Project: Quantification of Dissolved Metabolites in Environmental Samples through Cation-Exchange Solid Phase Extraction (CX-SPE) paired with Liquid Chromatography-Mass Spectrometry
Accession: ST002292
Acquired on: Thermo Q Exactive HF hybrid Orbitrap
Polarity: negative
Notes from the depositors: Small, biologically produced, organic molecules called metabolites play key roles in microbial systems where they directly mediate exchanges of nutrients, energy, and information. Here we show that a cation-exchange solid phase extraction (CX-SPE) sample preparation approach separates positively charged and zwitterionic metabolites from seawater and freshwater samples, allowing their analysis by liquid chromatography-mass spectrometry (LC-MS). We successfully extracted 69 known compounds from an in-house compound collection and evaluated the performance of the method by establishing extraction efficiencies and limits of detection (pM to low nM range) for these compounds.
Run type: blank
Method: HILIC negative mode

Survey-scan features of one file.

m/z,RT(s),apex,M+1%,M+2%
124.051,233,3.4e5,-,-
149.046,233,1.7e5,-,-
122.967,233,1.7e5,-,-
224.044,233,1.6e5,-,-
201.089,233,6.2e4,-,-
258.922,233,5.5e4,-,-
217.007,233,5.1e4,-,-
94.962,233,4.5e4,-,-
200.002,234,2.4e5,-,-
113.023,234,9.6e4,-,-
61.027,234,8.0e4,-,-
110.975,234,6.4e4,-,-
160.515,234,6.3e4,-,-
227.179,234,5.3e4,-,-
131.071,235,3.3e5,-,-
182.009,235,1.6e5,20,-
194.076,235,1.4e5,-,-
164.035,235,1.3e5,-,-
141.001,235,1.3e5,-,-
210.932,235,9.8e4,-,-
228.070,235,6.4e4,-,-
228.205,235,5.2e4,-,-
97.028,235,4.6e4,-,-
269.104,235,4.2e4,-,-
288.059,235,6.1e4,-,-
162.023,235,5.7e4,-,-
210.501,235,4.9e4,-,-
198.954,235,4.2e4,-,-
69.008,236,1.5e5,-,-
79.029,236,1.2e5,-,-
100.003,236,6.5e4,-,-
182.510,237,9.5e4,-,-
212.018,237,7.8e4,-,-
155.946,237,4.6e4,-,-
211.074,238,7.0e4,-,-
212.134,238,5.2e4,-,-
197.083,239,5.0e4,-,-
82.953,240,2.4e5,-,-
242.105,240,6.4e4,-,-
134.046,240,4.5e4,-,-
